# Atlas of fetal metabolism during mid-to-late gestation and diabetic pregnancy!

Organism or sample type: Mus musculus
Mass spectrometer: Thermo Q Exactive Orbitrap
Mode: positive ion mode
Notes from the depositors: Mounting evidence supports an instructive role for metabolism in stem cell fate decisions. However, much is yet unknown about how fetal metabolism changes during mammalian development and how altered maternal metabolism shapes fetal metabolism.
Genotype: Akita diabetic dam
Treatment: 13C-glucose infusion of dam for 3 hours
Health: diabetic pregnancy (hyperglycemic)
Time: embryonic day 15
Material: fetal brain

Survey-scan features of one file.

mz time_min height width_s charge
212.176 24.30 2.8e4 90 -
171.171 24.30 9.5e3 123 -
244.263 24.30 4.5e3 36 -
239.236 24.30 4.3e3 25 -
212.127 24.47 3.0e4 32 -
210.028 24.47 1.3e4 118 -
212.059 24.47 1.2e4 61 -
159.149 24.47 9.2e3 235 -
513.944 24.47 7.3e3 87 -
468.388 24.47 7.0e3 83 -
198.008 24.47 6.4e3 101 -
366.209 24.47 6.2e3 268 -
380.336 24.47 6.0e3 126 -
285.180 24.47 5.9e3 94 -
202.963 24.47 5.9e3 144 -
361.211 24.47 5.8e3 112 -
179.106 24.47 5.8e3 90 -
364.341 24.47 5.8e3 43 -
138.091 24.47 5.7e3 108 -
115.070 24.47 5.4e3 126 -
157.133 24.47 5.3e3 83 -
218.110 24.47 5.3e3 222 -
231.158 24.47 5.2e3 105 -
170.081 24.47 5.0e3 83 -
371.314 24.47 4.8e3 111 -
199.096 24.47 4.8e3 101 -
230.130 24.47 4.7e3 36 -
89.071 24.47 4.7e3 50 -
155.081 24.47 4.7e3 29 -
260.148 24.47 4.6e3 58 -
150.076 24.47 4.6e3 32 -
347.195 24.47 4.6e3 40 -
141.102 24.47 4.6e3 32 -
280.153 24.47 4.6e3 72 -
518.899 24.47 4.5e3 36 -
388.341 24.47 4.5e3 39 -
257.221 24.47 4.3e3 72 -
208.108 24.47 4.1e3 68 -
344.033 24.77 3.6e3 36 -
258.278 24.96 5.3e3 61 -
218.211 24.96 3.9e3 29 -
209.060 25.02 3.8e3 29 -
212.112 25.08 8.4e3 33 -
239.128 25.08 5.6e3 229 -
171.104 25.08 4.9e3 126 -
253.147 25.08 3.9e3 58 -
247.226 25.20 4.1e3 123 -
190.116 25.20 3.7e3 50 -
306.299 25.20 3.6e3 97 -
171.120 25.32 6.5e3 25 -
230.247 25.37 5.8e4 43 1
212.115 25.37 9.2e3 82 -
171.105 25.37 6.8e3 176 -
171.106 25.37 6.3e3 65 -
241.216 25.37 4.3e3 119 -
167.081 25.37 3.7e3 101 -
242.174 25.44 4.0e3 151 -
409.243 25.50 8.7e3 247 -
287.221 25.50 4.7e3 58 -
155.081 25.50 3.8e3 90 -
201.148 25.50 3.8e3 54 -
212.174 25.56 2.7e4 11 -
251.127 25.56 4.6e3 268 -
230.130 25.56 4.1e3 22 -
280.153 25.56 3.9e3 25 -
304.299 25.62 1.4e4 54 -
299.159 25.62 3.7e3 65 -
179.117 25.68 4.0e3 130 -
212.177 25.74 4.0e4 22 -
141.066 25.80 4.2e3 94 -
171.120 25.86 7.3e3 33 -
135.117 25.86 5.3e3 239 -
202.216 25.92 2.4e4 40 -
171.105 25.92 6.4e3 92 -
193.143 25.92 3.9e3 126 -
212.012 26.10 4.3e4 75 -
239.148 26.10 6.4e3 254 -
490.978 26.10 5.4e3 36 -
104.043 26.10 5.2e3 29 -
223.168 26.10 4.6e3 229 -
174.149 26.10 4.5e3 75 -
116.107 26.10 4.4e3 131 -
239.040 26.10 4.2e3 29 -
205.143 26.10 3.9e3 43 -
171.174 26.16 9.9e3 21 -
228.268 26.16 8.4e3 79 -
212.109 26.16 8.2e3 97 -
171.120 26.16 7.8e3 21 -
126.074 26.16 4.0e3 32 -
211.096 26.16 3.9e3 18 -
120.081 26.16 3.7e3 61 -
410.183 26.22 3.6e3 18 -
319.165 26.28 5.8e3 204 -
170.081 26.28 4.1e3 92 -
285.180 26.28 3.8e3 91 -
306.299 26.28 3.7e3 28 -
164.136 26.34 4.6e3 112 -
215.138 26.34 3.8e3 36 -
192.138 26.39 4.3e3 60 -
217.081 26.39 3.9e3 32 -
200.237 26.46 7.8e3 114 -
268.103 26.46 4.3e3 122 -
238.199 26.46 3.8e3 57 -
161.117 26.52 4.2e3 157 -
331.185 26.52 3.8e3 39 -
239.236 26.57 4.4e3 18 -
212.175 26.64 3.8e4 28 -
212.016 26.64 1.3e4 18 -
171.088 26.64 1.0e4 68 -
331.172 26.64 4.5e3 247 -
245.210 26.64 4.2e3 193 -
174.185 26.64 4.2e3 42 -
158.190 26.69 3.3e4 74 -
212.061 26.69 3.3e4 89 -
212.119 26.69 6.1e3 46 -
214.216 26.75 6.0e3 39 -
213.195 26.75 4.9e3 53 -
171.120 26.87 7.6e3 39 -
91.055 26.87 4.9e3 35 -
460.033 26.87 3.7e3 39 -
164.136 26.93 4.2e3 14 -
139.075 26.93 3.7e3 35 -
462.145 26.93 3.7e3 46 -
186.221 26.98 3.8e4 160 1
253.147 26.98 4.4e3 98 -
309.180 26.98 4.1e3 200 -
141.066 26.98 4.0e3 49 -
385.146 27.04 3.7e3 42 -
231.158 27.10 5.0e3 85 -
280.153 27.10 4.4e3 18 -
287.221 27.10 3.9e3 49 -
333.188 27.16 4.1e3 98 -
171.088 27.22 1.0e4 42 -
212.129 27.39 3.4e4 63 -
212.174 27.51 4.4e4 21 -
205.118 27.51 3.7e3 31 -
166.050 27.74 3.8e3 17 -
